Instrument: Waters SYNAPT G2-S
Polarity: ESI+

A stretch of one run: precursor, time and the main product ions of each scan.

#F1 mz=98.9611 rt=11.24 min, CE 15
<peaks>
92.558	100
84.684	69
84.072	76
</peaks>

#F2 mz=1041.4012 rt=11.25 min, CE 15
<peaks>
1039.278	94
1029.439	76
1028.990	35
1028.693	62
1016.920	76
990.833	89
965.543	36
944.339	38
937.133	100
936.607	36
928.275	36
908.043	65
884.085	33
865.265	92
863.130	45
835.773	42
774.720	75
606.750	45
</peaks>

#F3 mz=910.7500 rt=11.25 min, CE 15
<peaks>
908.472	49
885.824	54
884.898	38
873.987	86
863.926	36
826.415	46
818.786	73
798.834	45
784.996	38
772.645	53
730.019	54
712.478	81
653.757	100
650.466	38
592.320	38
336.195	58
278.077	48
129.102	40
</peaks>

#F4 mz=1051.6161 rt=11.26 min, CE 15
<peaks>
1051.629	52
1048.013	43
1046.432	47
1004.535	55
995.419	47
984.575	44
955.473	60
945.420	34
936.492	34
927.869	97
888.962	57
886.862	50
861.108	42
809.364	33
752.595	31
642.836	100
554.660	50
339.241	32
</peaks>

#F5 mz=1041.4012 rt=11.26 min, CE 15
<peaks>
1032.559	56
1025.611	82
1007.661	78
1000.214	44
957.074	46
938.769	50
900.367	53
897.492	63
891.470	98
889.722	51
873.349	83
833.731	50
816.118	100
736.524	57
729.384	56
712.854	64
527.035	46
120.082	45
</peaks>

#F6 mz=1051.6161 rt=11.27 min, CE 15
<peaks>
1037.333	90
1036.302	66
1029.717	52
1010.509	45
924.447	71
910.818	48
897.836	44
860.859	100
816.788	58
807.941	52
806.683	70
783.094	51
701.331	63
677.979	49
471.575	79
365.117	45
143.119	43
129.102	55
</peaks>

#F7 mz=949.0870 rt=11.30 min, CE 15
<peaks>
947.545	49
843.854	79
843.695	90
820.394	71
804.955	68
793.420	54
744.799	47
727.022	43
639.300	47
632.803	57
605.309	46
596.276	58
522.766	100
350.139	46
295.119	48
265.164	60
205.134	44
113.078	52
</peaks>

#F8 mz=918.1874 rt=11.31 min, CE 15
<peaks>
880.497	51
878.599	100
784.818	81
707.737	49
697.386	65
647.321	51
639.419	55
608.037	48
543.954	48
513.676	83
488.241	48
399.128	61
339.101	54
276.171	57
257.183	55
213.161	60
195.043	48
162.104	64
</peaks>

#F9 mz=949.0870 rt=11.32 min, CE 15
<peaks>
947.438	53
931.106	70
920.775	53
887.409	74
841.420	80
827.056	60
811.436	56
788.076	73
749.337	56
691.657	68
679.371	61
654.313	87
653.358	62
628.685	100
505.196	84
318.228	52
136.072	51
86.096	88
</peaks>

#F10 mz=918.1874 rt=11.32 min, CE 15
<peaks>
912.613	56
901.899	58
885.123	62
868.758	57
830.558	100
825.453	82
779.391	68
745.919	68
722.894	67
721.361	64
673.023	57
668.364	85
655.993	64
620.864	68
611.775	76
539.792	69
509.341	65
341.298	60
</peaks>

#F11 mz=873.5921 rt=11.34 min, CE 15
<peaks>
873.605	100
866.446	11
855.555	8
852.950	8
846.217	9
840.971	15
832.431	8
769.362	8
737.787	12
724.327	10
683.570	18
673.460	28
618.337	17
557.868	9
545.376	11
445.938	9
374.717	21
95.085	7
</peaks>

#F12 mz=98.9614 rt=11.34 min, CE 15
<peaks>
91.214	15
54.257	21
52.513	100
</peaks>

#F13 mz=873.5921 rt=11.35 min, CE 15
<peaks>
873.601	100
864.458	14
853.516	8
847.202	6
753.381	8
751.029	8
732.192	6
729.916	6
694.079	6
657.980	12
623.910	9
583.210	6
556.278	6
551.344	5
533.753	6
500.131	12
368.082	6
231.092	5
</peaks>

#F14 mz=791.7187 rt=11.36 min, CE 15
<peaks>
723.459	88
694.929	43
688.419	89
654.602	55
651.556	73
614.505	100
560.842	45
536.376	45
535.275	50
520.310	62
491.090	57
481.292	61
368.291	43
367.208	45
351.211	85
266.222	52
227.131	53
185.014	48
</peaks>

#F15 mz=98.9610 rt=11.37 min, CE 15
<peaks>
96.465	100
81.790	72
79.658	60
52.298	84
</peaks>

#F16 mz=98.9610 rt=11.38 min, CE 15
<peaks>
89.088	100
</peaks>

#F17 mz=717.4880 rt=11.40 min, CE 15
<peaks>
717.489	100
711.624	6
708.092	5
639.495	5
584.819	4
545.378	6
489.357	7
461.245	7
425.116	4
384.305	4
303.796	46
275.196	5
274.115	4
263.923	5
163.006	6
121.839	8
116.899	14
67.055	4
</peaks>

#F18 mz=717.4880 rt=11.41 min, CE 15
<peaks>
717.485	100
677.379	4
666.196	4
619.460	5
546.381	4
545.388	6
545.377	5
493.376	4
462.257	8
461.259	4
460.155	5
444.217	3
383.333	5
343.906	4
251.125	5
231.030	4
175.108	7
109.101	4
</peaks>

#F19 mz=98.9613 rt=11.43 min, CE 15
<peaks>
85.224	100
74.431	81
73.016	40
</peaks>

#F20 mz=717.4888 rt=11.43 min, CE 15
<peaks>
717.488	100
711.862	5
684.363	5
681.442	4
669.476	3
649.860	5
645.164	3
602.495	5
591.335	3
551.708	3
489.363	8
489.350	6
461.248	5
460.117	3
347.178	12
199.170	4
152.953	4
110.071	3
</peaks>

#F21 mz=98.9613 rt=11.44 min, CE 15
<peaks>
86.241	100
</peaks>

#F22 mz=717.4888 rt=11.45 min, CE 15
<peaks>
717.487	100
712.041	5
687.337	12
669.139	3
660.366	4
614.868	3
599.181	4
545.380	5
489.352	6
462.244	6
461.252	7
407.171	5
309.384	39
274.119	4
265.907	4
251.165	4
243.144	4
81.069	3
</peaks>

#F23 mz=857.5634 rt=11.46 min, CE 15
<peaks>
857.571	100
854.730	15
853.078	17
849.737	15
847.787	16
847.414	18
839.966	21
786.313	17
781.394	20
780.575	18
764.961	15
743.575	48
686.033	30
606.929	27
365.190	27
304.281	26
229.198	14
216.106	75
</peaks>

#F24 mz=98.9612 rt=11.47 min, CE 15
<peaks>
96.097	100
</peaks>

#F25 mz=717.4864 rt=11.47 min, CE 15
<peaks>
717.486	100
689.414	4
646.160	4
632.263	7
546.376	5
545.384	7
519.848	6
490.353	7
467.372	4
462.260	4
461.245	4
452.267	4
429.474	7
383.328	6
313.275	4
217.110	4
182.089	4
109.100	4
</peaks>

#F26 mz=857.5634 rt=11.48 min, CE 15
<peaks>
857.565	100
842.451	10
838.269	16
828.440	9
801.147	17
797.911	14
792.866	10
791.701	13
744.743	8
700.242	8
658.625	32
650.316	9
645.960	9
621.303	7
556.290	8
328.225	9
284.126	8
120.081	10
</peaks>

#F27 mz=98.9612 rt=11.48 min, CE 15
<peaks>
58.929	23
54.994	100
51.175	65
</peaks>

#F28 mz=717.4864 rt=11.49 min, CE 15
<peaks>
717.486	100
712.732	4
695.331	3
686.760	4
643.335	5
602.377	4
546.384	6
545.386	4
461.255	3
461.238	5
459.486	5
315.277	3
304.128	3
273.182	4
197.044	3
105.864	3
95.083	3
91.055	3
</peaks>

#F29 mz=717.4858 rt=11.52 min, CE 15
<peaks>
717.485	100
639.173	5
545.381	20
536.631	12
523.281	5
461.264	5
461.241	4
445.258	5
356.142	5
316.041	6
289.966	5
289.177	5
282.276	7
277.164	5
251.129	5
239.176	4
173.076	6
145.101	9
</peaks>

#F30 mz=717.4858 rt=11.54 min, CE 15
<peaks>
717.487	100
655.058	3
615.374	3
546.118	3
489.350	9
488.660	4
468.365	4
462.258	7
461.910	3
461.253	7
439.373	3
416.772	3
313.273	3
276.127	3
227.205	3
146.091	4
146.022	3
131.082	3
</peaks>

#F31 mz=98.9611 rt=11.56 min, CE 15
<peaks>
96.334	84
73.869	100
</peaks>

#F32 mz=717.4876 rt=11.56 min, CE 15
<peaks>
717.485	100
701.796	3
603.982	10
560.673	4
545.383	5
526.253	3
521.306	3
508.340	3
503.836	4
461.287	3
461.255	3
461.245	5
448.541	4
423.302	3
314.863	3
230.202	3
136.079	3
77.039	3
</peaks>

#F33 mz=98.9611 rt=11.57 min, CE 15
<peaks>
98.984	100
</peaks>

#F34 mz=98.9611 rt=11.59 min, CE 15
<peaks>
67.215	100
</peaks>

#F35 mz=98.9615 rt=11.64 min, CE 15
<peaks>
54.752	100
</peaks>

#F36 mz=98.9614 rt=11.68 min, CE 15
<peaks>
84.878	100
</peaks>

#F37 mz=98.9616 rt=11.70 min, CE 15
<peaks>
94.218	100
83.597	9
</peaks>

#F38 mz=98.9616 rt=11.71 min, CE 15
<peaks>
62.189	100
</peaks>

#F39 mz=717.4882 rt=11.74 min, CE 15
<peaks>
717.487	100
699.516	3
546.383	5
545.377	6
489.356	6
461.832	3
461.285	3
461.251	6
429.207	3
383.324	5
268.142	4
235.133	3
193.120	3
184.070	4
145.099	3
141.072	4
109.104	3
83.085	3
</peaks>

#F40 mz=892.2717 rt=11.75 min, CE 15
<peaks>
879.853	50
876.517	72
875.507	40
865.622	92
791.065	30
678.664	35
647.471	30
477.359	38
459.039	33
452.336	41
410.136	35
400.311	35
373.206	44
301.145	47
225.125	30
215.165	100
147.081	69
93.069	76
</peaks>

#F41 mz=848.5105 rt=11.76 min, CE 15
<peaks>
848.505	100
846.117	10
844.229	20
832.480	10
794.129	10
735.135	13
523.403	15
427.257	14
335.768	10
329.173	11
283.214	23
259.209	11
225.125	12
208.107	11
199.065	11
184.072	20
147.082	17
105.070	12
</peaks>

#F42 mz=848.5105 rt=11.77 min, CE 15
<peaks>
848.523	54
848.506	85
831.488	14
809.301	27
701.757	21
651.337	16
639.369	14
542.236	16
513.696	100
467.365	14
466.935	14
437.000	53
352.220	14
345.135	15
253.160	16
251.143	15
240.181	19
97.063	17
</peaks>

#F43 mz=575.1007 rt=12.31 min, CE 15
<peaks>
575.100	100
469.066	3
386.354	3
310.988	4
293.220	4
293.212	2
293.204	3
291.696	5
263.232	2
251.046	4
215.026	3
168.056	4
163.112	3
159.118	3
149.132	3
141.073	3
107.084	4
81.069	3
</peaks>

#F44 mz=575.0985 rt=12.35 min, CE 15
<peaks>
575.100	100
481.057	3
438.720	3
419.104	6
419.095	6
367.333	4
343.071	6
313.268	5
293.211	3
263.237	3
231.018	4
227.197	3
137.132	3
109.103	4
95.086	3
94.072	4
91.053	3
67.054	3
</peaks>

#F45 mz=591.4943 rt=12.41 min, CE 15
<peaks>
591.495	42
577.110	11
576.101	33
576.083	5
575.101	100
565.426	4
481.065	5
463.371	6
419.099	5
327.343	5
266.123	4
215.024	6
213.127	4
197.130	4
173.132	5
149.108	11
93.069	10
81.071	9
</peaks>

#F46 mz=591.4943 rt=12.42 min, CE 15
<peaks>
591.492	27
577.113	6
577.098	14
576.106	37
575.096	100
457.332	8
420.107	6
383.330	6
279.230	5
259.202	5
251.047	5
233.034	5
197.096	8
169.066	5
149.107	14
134.084	5
109.101	7
67.055	5
</peaks>

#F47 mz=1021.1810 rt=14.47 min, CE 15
<peaks>
1021.178	100
1019.264	24
1019.125	46
1018.441	28
1018.324	32
1011.169	32
1009.096	26
1004.605	29
1003.696	24
978.365	26
972.043	25
890.515	30
824.992	59
824.500	43
774.474	36
717.930	45
717.428	34
129.103	39
</peaks>

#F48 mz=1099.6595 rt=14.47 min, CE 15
<peaks>
1099.665	37
1099.650	100
1097.978	14
1097.851	17
1097.511	16
1097.185	15
1096.095	23
1095.851	20
1095.750	14
1095.382	18
1092.742	17
1048.579	20
1040.731	14
1029.758	18
890.011	15
824.500	14
</peaks>

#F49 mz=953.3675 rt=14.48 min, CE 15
<peaks>
953.357	100
951.339	28
951.166	24
950.952	19
950.456	12
950.275	12
950.057	19
941.822	19
938.577	16
923.782	14
875.534	13
824.996	21
824.495	36
717.933	16
717.427	12
129.101	17
120.081	12
</peaks>

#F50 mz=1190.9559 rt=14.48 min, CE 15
<peaks>
1190.945	100
1189.081	66
1188.702	53
1187.723	60
1187.423	68
1186.506	52
1186.009	49
1183.955	55
1048.081	52
998.061	68
890.008	48
</peaks>

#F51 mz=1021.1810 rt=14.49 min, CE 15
<peaks>
1021.174	100
1019.564	25
1019.387	28
1019.286	31
1019.025	44
1018.965	46
1018.840	38
1018.344	28
1013.270	25
1009.103	27
890.509	26
890.015	27
824.993	59
824.491	35
773.974	26
717.427	47
631.403	24
129.102	29
</peaks>

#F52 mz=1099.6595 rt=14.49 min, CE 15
<peaks>
1099.649	100
1097.489	10
1096.404	11
1096.176	10
1095.676	13
1095.068	10
1089.796	14
1086.945	11
1048.578	16
1048.081	17
1021.528	13
824.992	13
824.495	13
717.927	12
717.432	16
</peaks>

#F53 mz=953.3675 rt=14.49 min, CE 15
<peaks>
953.375	62
953.354	100
951.359	31
951.225	30
951.159	28
951.096	36
951.056	42
949.221	30
941.762	37
933.341	29
890.515	29
890.010	39
824.992	29
824.491	58
717.931	48
717.431	27
631.912	37
129.102	54
</peaks>

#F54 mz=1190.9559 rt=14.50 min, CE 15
<peaks>
1190.943	56
1189.292	82
1189.211	100
1189.190	52
1188.752	53
1188.682	61
1188.597	51
1187.718	55
1187.642	62
1187.303	51
1186.750	50
1186.183	67
1055.396	60
1048.582	89
1048.078	51
824.995	62
</peaks>

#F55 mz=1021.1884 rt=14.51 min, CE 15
<peaks>
1021.196	76
1021.176	100
1019.237	46
1019.034	46
1017.815	30
1017.747	35
1012.183	49
1009.388	39
1008.406	30
890.017	33
825.496	32
825.000	47
824.494	49
717.927	34
717.430	59
631.408	30
129.103	48
</peaks>

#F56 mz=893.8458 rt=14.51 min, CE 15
<peaks>
893.858	73
892.275	60
892.035	55
891.599	74
891.300	54
890.839	64
890.017	57
883.486	57
869.659	79
864.793	62
824.991	78
824.478	58
717.928	72
717.426	87
574.866	52
129.103	100
120.081	57
84.082	85
</peaks>

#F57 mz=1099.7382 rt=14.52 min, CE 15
<peaks>
1099.745	70
1099.726	100
1097.983	12
1097.875	13
1097.183	12
1096.887	12
1095.793	12
1092.664	12
1091.904	14
1084.402	12
1080.383	12
1049.085	16
1048.085	12
998.058	12
825.000	16
824.491	14
631.404	15
129.103	14
</peaks>

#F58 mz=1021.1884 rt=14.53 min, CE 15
<peaks>
1021.175	100
1019.393	21
1019.212	23
1019.133	30
1019.098	27
1018.913	26
1018.680	18
1017.669	22
1016.118	28
1004.658	18
1001.790	20
990.833	17
971.898	18
824.495	25
717.935	19
717.424	17
129.101	20
86.096	19
</peaks>

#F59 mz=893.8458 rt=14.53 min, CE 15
<peaks>
891.963	100
891.773	73
891.714	61
891.671	86
890.517	58
889.407	74
888.958	61
872.790	68
870.722	55
866.316	84
824.993	94
824.494	91
773.972	69
718.435	53
717.934	63
129.102	96
86.096	62
84.080	54
</peaks>

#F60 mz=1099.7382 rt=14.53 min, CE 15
<peaks>
1099.727	100
1097.265	12
1096.961	9
1096.200	9
1094.036	14
1091.708	12
1089.089	11
1083.038	10
1071.535	12
1057.676	10
1048.075	12
890.513	10
</peaks>
